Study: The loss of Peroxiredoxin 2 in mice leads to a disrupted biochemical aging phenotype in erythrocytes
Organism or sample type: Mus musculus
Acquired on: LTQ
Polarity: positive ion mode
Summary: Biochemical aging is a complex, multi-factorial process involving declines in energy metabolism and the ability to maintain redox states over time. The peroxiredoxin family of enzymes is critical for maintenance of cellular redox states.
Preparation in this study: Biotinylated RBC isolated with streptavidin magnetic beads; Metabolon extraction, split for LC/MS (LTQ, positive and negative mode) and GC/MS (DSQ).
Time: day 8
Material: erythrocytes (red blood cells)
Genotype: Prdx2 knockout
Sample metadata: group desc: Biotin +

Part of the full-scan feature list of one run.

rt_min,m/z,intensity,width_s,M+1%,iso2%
4.86,715.5,5.6e4,2,-,-
4.86,584.4,5.5e4,4,-,-
4.86,595.8,5.3e4,2,-,-
4.86,702.3,5.1e4,4,-,-
4.86,825.5,5.0e4,2,-,-
4.86,608.8,3.4e4,2,-,-
4.86,849.8,3.3e4,2,-,-
4.86,841.7,2.7e4,3,-,-
4.86,834.4,2.5e4,5,-,-
4.86,523.0,2.5e4,5,-,-
4.86,724.4,1.7e4,3,-,-
4.86,539.1,1.5e4,2,-,-
4.86,446.6,1.0e4,4,-,-
4.87,719.9,6.6e4,4,-,-
4.87,129.1,6.3e4,94,-,-
4.87,718.3,6.0e4,2,-,-
4.87,712.1,5.5e4,2,-,-
4.87,709.2,5.4e4,2,-,-
4.87,727.1,4.4e4,2,-,-
4.87,725.6,4.0e4,2,-,-
4.87,850.7,3.7e4,3,-,-
4.87,459.3,3.1e4,3,39,-
4.87,835.4,3.1e4,4,-,-
4.87,614.8,2.5e4,3,-,-
4.87,809.9,2.1e4,2,-,-
4.88,562.2,8.6e4,4,-,-
4.88,630.9,8.5e4,2,-,-
4.88,741.4,3.0e4,2,-,-
4.88,651.4,2.8e4,1,-,-
4.88,503.3,2.7e4,2,-,-
4.88,117.2,1.4e4,7,-,-
4.88,501.3,1.0e4,4,-,-
4.88,656.1,4.2e4,2,-,-
4.88,650.3,3.1e4,2,-,-
4.89,439.2,1.1e4,4,-,-
4.90,404.1,5.2e4,2,-,-
4.90,230.1,4.4e4,12,-,-
4.90,415.5,2.1e4,3,-,-
4.90,424.3,1.5e4,2,-,-
4.91,409.1,4.3e4,3,-,-
4.91,405.1,2.5e4,2,-,-
4.91,612.1,2.2e4,2,-,-
4.92,255.2,4.5e4,3,-,-
4.92,250.1,2.8e4,3,-,-
4.92,574.3,2.2e4,3,-,-
4.92,488.2,2.0e4,3,-,-
4.92,218.1,8.8e4,3,-,-
4.92,510.0,2.1e4,3,-,-
4.92,737.5,1.3e4,4,-,-
4.92,527.3,1.3e4,2,-,-
4.92,696.5,1.1e4,6,-,-
4.93,262.0,4.9e4,2,-,-
4.93,261.2,3.0e4,6,-,-
4.93,331.1,2.4e4,10,-,-
4.93,132.2,1.6e4,13,-,-
4.93,690.6,1.4e4,3,-,-
4.93,510.3,1.4e4,3,-,-
4.93,763.9,1.4e4,4,-,-
4.93,750.2,1.3e4,2,-,-
4.93,144.2,1.1e4,12,-,-
4.93,658.1,1.1e4,2,-,-
4.94,547.3,8.2e4,2,44,-
4.94,304.3,7.0e4,3,-,-
4.94,498.2,6.2e4,3,39,-
4.94,288.2,6.2e4,2,-,-
4.94,332.0,5.7e4,2,-,-
4.94,503.3,5.6e4,2,-,-
4.94,333.1,2.5e4,2,-,-
4.94,481.0,1.5e4,5,-,-
4.94,702.7,1.5e4,4,-,-
4.94,754.2,1.1e4,3,-,-
4.95,377.3,8.1e4,2,29,-
4.95,356.1,7.0e4,2,-,-
4.95,591.4,6.7e4,2,36,-
4.95,586.2,5.6e4,2,-,-
4.95,403.0,5.2e4,2,-,-
4.95,402.2,3.7e4,3,-,-
4.95,473.5,1.8e4,4,-,-
4.95,662.0,1.3e4,4,-,-
4.95,384.5,1.1e4,4,-,-
4.95,399.3,4.4e4,2,-,-
4.95,518.2,3.8e4,3,-,-
4.95,635.3,3.0e4,3,52,-
4.95,630.3,3.0e4,2,-,-
4.95,357.2,2.8e4,3,-,-
4.95,134.2,2.2e4,15,-,-
4.95,366.4,1.2e4,5,-,-
4.96,350.3,1.8e4,3,-,-
4.96,521.2,1.1e4,7,-,-
4.97,348.0,6.4e4,2,-,-
4.97,352.2,3.9e4,3,-,-
4.97,268.2,3.7e4,5,-,-
4.97,389.2,3.5e4,2,-,-
4.97,388.3,3.4e4,2,-,-
4.97,390.2,2.7e4,2,-,-
4.97,349.1,2.5e4,3,-,-
4.97,222.1,2.0e4,19,-,-
4.97,425.3,1.4e4,9,-,-
4.97,374.3,1.3e4,5,-,-
4.97,948.0,1.1e4,5,-,-
4.97,411.7,8.8e4,9,-,-
4.97,825.8,7.6e4,3,-,-
4.97,810.0,5.8e4,3,-,-
4.97,329.2,5.8e4,5,-,-
4.97,431.3,5.3e4,2,-,-
4.97,345.2,4.8e4,4,-,-
4.97,824.6,4.8e4,2,-,-
4.97,433.3,4.4e4,2,-,-
4.97,524.1,3.5e4,5,45,-
4.97,495.5,2.7e4,2,-,-
4.97,519.3,2.4e4,3,54,-
4.97,351.2,2.3e4,3,-,-
4.97,353.2,2.1e4,5,-,-
4.97,621.4,2.1e4,2,-,-
4.97,485.2,2.0e4,3,-,-
4.97,809.1,2.0e4,3,-,-
4.97,566.1,1.9e4,3,-,-
4.97,563.1,1.9e4,2,-,-
4.97,839.2,1.7e4,2,-,-
4.97,452.3,1.7e4,9,-,-
4.97,566.9,1.7e4,3,51,-
4.97,549.4,1.5e4,5,-,-
4.97,808.2,1.5e4,3,-,-
4.97,467.3,1.4e4,5,-,-
4.97,833.8,1.3e4,3,-,-
4.97,468.2,1.3e4,5,-,-
4.97,496.8,1.2e4,3,-,-
4.97,460.3,1.2e4,5,-,-
4.97,728.4,1.2e4,2,-,-
4.97,612.0,1.1e4,5,-,-
4.97,663.0,1.1e4,5,-,-
4.98,273.2,4.8e4,4,-,-
4.98,606.3,3.5e4,8,-,-
4.98,104.2,3.2e4,3,-,-
4.98,607.4,3.0e4,4,46,-
4.98,315.2,2.7e4,3,-,-
4.98,413.2,2.7e4,7,-,-
4.98,836.0,2.3e4,2,-,-
4.98,578.4,1.5e4,5,-,-
4.98,406.2,1.4e4,8,-,-
4.98,838.0,1.3e4,4,-,-
4.98,628.4,1.2e4,5,-,-
4.99,411.0,6.3e4,5,-,-
4.99,576.2,3.7e4,3,57,-
4.99,113.2,1.4e4,14,-,-
5.00,523.1,2.9e4,6,-,-
5.00,500.3,2.1e4,3,-,-
5.00,835.1,2.0e4,4,-,-
5.00,363.3,1.5e4,3,-,-
5.00,507.3,1.3e4,5,-,-
5.00,618.4,1.1e4,2,-,-
5.00,672.2,1.0e4,3,-,-
5.00,508.4,1.0e4,8,-,-
5.00,505.4,2.8e4,4,54,-
5.00,522.0,2.1e4,2,-,-
5.00,805.7,1.2e4,2,-,-
5.00,156.2,1.1e4,11,-,-
5.00,677.3,1.1e4,2,-,-
5.01,311.2,5.2e4,2,-,-
5.01,465.4,3.8e4,3,-,-
5.01,448.2,2.2e4,2,-,-
5.01,310.3,2.1e4,2,-,-
5.01,466.2,1.9e4,5,-,-
5.01,469.3,1.5e4,4,-,-
5.01,640.6,1.2e4,3,-,-
5.02,517.3,2.8e4,2,-,-
5.02,512.3,2.6e4,3,-,-
5.02,447.4,2.3e4,5,-,-
5.02,435.1,2.0e4,6,-,-
5.02,436.2,1.6e4,6,-,-
5.02,513.4,1.5e4,5,-,-
5.02,585.3,1.2e4,3,-,-
5.02,437.2,3.3e4,1,-,-
5.02,342.2,2.4e4,4,-,-
5.03,433.2,2.5e4,2,-,-
5.03,242.3,2.3e4,4,-,-
5.03,551.4,1.4e4,2,-,-
5.04,253.2,7.9e4,2,-,-
5.04,374.2,2.4e4,3,-,-
5.04,458.3,1.3e4,9,-,-
5.04,481.2,1.2e4,3,-,-
5.04,243.1,8.0e4,2,-,-
5.04,202.0,7.7e4,14,-,-
5.04,333.4,5.4e4,2,-,-
5.04,570.5,4.1e4,3,-,-
5.04,334.1,2.8e4,5,-,-
5.04,804.8,2.4e4,1,-,-
5.04,317.4,1.8e4,5,-,-
5.04,807.0,1.2e4,3,-,-
5.05,690.4,5.5e4,2,-,-
5.05,372.3,4.5e4,2,-,-
5.05,649.5,2.7e4,4,-,-
5.05,688.3,2.7e4,3,-,-
5.05,589.7,1.4e4,2,-,-
5.06,605.4,6.2e4,3,-,-
5.06,326.3,5.1e4,2,-,-
5.06,600.2,4.4e4,2,46,-
5.06,556.2,4.0e4,3,-,-
5.06,644.3,2.8e4,3,46,-
5.06,327.2,2.7e4,13,-,-
5.06,350.2,2.5e4,4,-,-
5.06,693.5,2.3e4,2,-,-
5.06,808.7,1.1e4,6,-,-
5.06,263.2,6.7e4,2,-,-
5.06,214.2,4.6e4,5,-,-
5.06,686.4,4.5e4,2,39,-
5.06,281.2,4.3e4,3,-,-
5.06,561.3,4.2e4,3,50,-
5.06,805.1,3.8e4,2,-,-
5.06,384.1,3.7e4,2,-,-
5.06,546.2,3.7e4,3,-,-
5.06,806.3,3.6e4,1,-,-
5.06,825.8,3.5e4,7,-,-
5.06,323.3,3.2e4,9,-,-
5.06,379.3,1.9e4,7,-,-
5.06,511.9,1.8e4,4,-,-
5.06,529.2,1.8e4,9,-,-
5.06,462.2,1.6e4,4,-,-
5.06,823.6,1.5e4,2,-,-
5.06,732.3,1.4e4,4,-,-
5.06,537.4,1.3e4,2,-,-
5.06,515.4,1.3e4,8,-,-
5.06,539.2,1.2e4,2,-,-
5.06,569.7,1.2e4,5,-,-
5.06,568.5,1.2e4,3,-,-
5.06,643.6,1.2e4,3,-,-
5.06,564.4,1.2e4,2,-,-
5.06,457.1,1.0e4,5,-,-
5.07,284.3,6.7e4,2,-,-
5.07,412.5,3.6e4,3,-,-
5.07,371.3,2.5e4,2,-,-
5.07,637.9,1.7e4,5,-,-
5.07,635.5,1.6e4,4,-,-
5.07,665.6,1.2e4,7,-,-
5.08,165.0,6.2e4,53,-,-
5.08,413.3,3.7e4,7,-,-
5.08,235.1,3.6e4,14,-,-
5.08,221.2,2.7e4,7,-,-
5.08,478.1,2.6e4,4,-,-
5.08,238.1,2.3e4,4,-,-
5.08,518.3,1.4e4,5,-,-
5.08,237.2,7.0e4,3,-,-
5.08,299.2,4.9e4,5,-,-
5.08,448.3,4.7e4,2,-,-
5.08,259.2,4.0e4,3,-,-
5.08,294.1,3.1e4,9,-,-
5.08,236.1,2.9e4,5,-,-
5.08,695.5,2.8e4,2,-,-
5.08,376.2,2.0e4,4,-,-
5.08,128.3,1.7e4,3,-,-
5.08,720.2,1.6e4,3,-,-
5.08,719.2,1.5e4,2,-,-
5.08,638.8,1.1e4,3,-,-
5.09,424.3,6.8e4,2,43,-
5.09,854.2,5.0e4,1,62,-
5.09,737.6,4.0e4,3,-,-
5.09,461.3,3.4e4,5,-,-
5.09,831.3,2.7e4,4,-,-
5.09,837.0,1.7e4,6,-,-
5.09,652.9,1.7e4,4,-,-
5.09,122.3,1.5e4,11,-,-
5.09,516.1,1.4e4,3,-,-
5.09,670.4,1.2e4,3,-,-
5.09,779.1,1.2e4,3,-,-
5.10,475.1,8.5e4,1,-,-
5.10,460.1,4.8e4,3,-,-
5.10,528.1,4.4e4,2,-,-
5.10,586.1,3.9e4,2,-,-
5.10,830.8,3.7e4,2,70,-
5.10,563.4,3.6e4,2,-,-
5.10,855.7,3.4e4,2,-,-
5.10,558.4,3.2e4,3,42,-
5.10,477.5,3.1e4,4,-,-
5.10,785.7,2.9e4,3,-,-
5.10,815.8,2.7e4,2,53,-
5.10,652.4,2.0e4,7,-,-
5.10,709.5,1.5e4,4,-,-
5.10,655.8,1.2e4,2,-,-
5.10,436.5,4.9e4,6,-,-
5.10,453.3,4.5e4,3,-,-
5.10,619.5,3.1e4,4,-,-
5.10,517.3,3.0e4,3,-,-
5.10,813.5,3.0e4,4,82,-
5.10,656.8,2.5e4,4,-,-
5.10,614.3,2.5e4,5,-,-
5.10,824.7,1.6e4,3,-,-
5.11,415.2,5.1e4,3,-,-
5.11,813.2,3.1e4,5,-,-
5.11,704.2,2.7e4,5,-,-
5.11,275.2,2.6e4,8,-,-
5.11,282.2,2.6e4,5,-,-
5.11,575.4,2.4e4,2,-,-
5.11,650.5,2.1e4,4,-,-
5.11,351.4,2.1e4,2,-,-
5.11,754.7,2.0e4,3,-,-
5.11,524.1,1.6e4,4,-,-
5.11,500.2,1.6e4,5,-,-
5.11,571.4,1.5e4,7,-,-
5.11,648.6,1.3e4,6,-,-
5.11,514.3,1.2e4,7,-,-
5.12,330.0,7.8e4,4,-,-
5.12,422.2,7.5e4,2,-,-
5.12,421.2,7.2e4,2,-,-
5.12,423.2,5.5e4,2,-,-
5.12,309.3,4.8e4,3,-,-
5.12,459.2,4.2e4,3,-,-
5.12,310.2,3.6e4,2,-,-
5.12,782.6,2.1e4,3,-,-
5.12,457.4,1.7e4,3,-,-
5.12,399.2,6.6e4,2,-,-
5.12,445.4,4.6e4,6,-,-
5.12,470.2,3.1e4,4,40,-
5.12,658.2,2.7e4,2,-,-
5.12,312.2,2.5e4,4,-,-
5.12,458.0,2.3e4,5,-,-
5.12,534.9,1.7e4,3,-,-
5.12,742.5,1.2e4,4,-,-
5.12,535.9,1.2e4,3,-,-
5.13,358.4,7.1e4,2,-,-
5.13,414.2,2.9e4,8,-,-
5.13,829.7,2.2e4,3,-,-
5.13,659.3,2.1e4,2,-,-
5.13,334.3,1.9e4,4,-,-
5.13,707.5,1.8e4,5,-,-
5.13,593.2,1.5e4,7,-,-
5.13,530.2,1.5e4,12,-,-
5.14,858.9,6.0e4,4,-,-
5.14,505.3,5.8e4,2,-,-
5.14,612.0,4.9e4,2,-,-
5.14,748.3,3.4e4,2,-,-
5.14,663.4,3.3e4,4,-,-
5.14,407.5,2.9e4,3,-,-
5.14,638.1,1.7e4,3,-,-
5.14,837.6,1.6e4,6,-,-
5.14,487.4,1.2e4,4,-,-
5.14,683.4,1.1e4,5,-,-
5.14,834.9,8.5e4,3,-,-
5.14,810.2,8.1e4,4,-,-
5.14,367.2,7.9e4,2,-,-
5.14,306.1,6.4e4,2,-,-
5.14,258.1,6.4e4,2,-,-
5.14,388.4,6.0e4,2,-,-
5.14,335.2,4.6e4,6,-,-
5.14,305.2,4.5e4,2,-,-
5.14,442.4,4.4e4,7,-,-
5.14,316.1,4.3e4,4,-,-
5.14,533.0,4.2e4,2,37,-
5.14,331.2,4.1e4,3,-,-
5.14,272.2,4.0e4,3,-,-
5.14,378.3,3.7e4,3,-,-
5.14,369.4,3.4e4,5,-,-
5.14,526.1,3.3e4,2,-,-
5.14,465.0,3.2e4,2,-,-
5.14,662.1,3.2e4,2,-,-
5.14,392.1,3.2e4,3,-,-
5.14,656.3,3.2e4,3,-,-
5.14,784.6,3.1e4,3,-,-
5.14,408.3,3.1e4,7,-,-
5.14,370.3,3.1e4,3,-,-
5.14,660.1,3.1e4,2,-,-
5.14,610.8,2.9e4,4,-,-
5.14,521.1,2.6e4,4,-,-
5.14,366.2,2.6e4,4,-,-
5.14,393.2,2.4e4,7,-,-
5.14,509.2,2.3e4,4,-,-
5.14,826.6,2.2e4,1,77,-
5.14,808.2,2.2e4,7,-,-
5.14,527.1,2.2e4,4,-,-
5.14,609.6,2.0e4,5,-,-
5.14,780.4,1.9e4,6,-,-
5.14,829.1,1.9e4,5,-,-
5.14,554.1,1.8e4,4,-,-
5.14,840.8,1.7e4,3,-,-
5.14,552.3,1.6e4,4,-,-
5.14,615.6,1.4e4,5,-,-
5.15,307.1,3.8e4,3,-,-
5.15,383.2,3.1e4,2,-,-
5.15,570.3,2.6e4,2,-,-
5.15,318.1,2.6e4,8,-,-
5.15,451.2,2.5e4,4,-,-
5.15,371.6,2.3e4,4,-,-
5.15,674.2,1.8e4,9,-,-
5.15,572.3,1.6e4,7,-,-
5.15,495.2,1.3e4,7,-,-
5.15,589.9,1.2e4,3,-,-
5.15,681.5,1.1e4,3,-,-
5.15,387.3,7.8e4,2,-,-
5.15,429.4,5.6e4,2,-,-
5.15,409.1,5.6e4,3,-,-
5.15,287.2,5.4e4,2,-,-
5.15,320.2,4.6e4,2,-,-
5.15,328.2,4.5e4,2,-,-
5.15,537.8,4.3e4,2,-,-
5.15,718.2,4.1e4,3,-,-
5.15,321.2,3.2e4,2,-,-
5.15,464.2,3.2e4,4,-,-
5.15,544.9,2.7e4,2,-,-
5.15,289.1,2.4e4,9,-,-
5.15,481.1,2.2e4,2,-,-
5.15,861.1,1.7e4,4,-,-
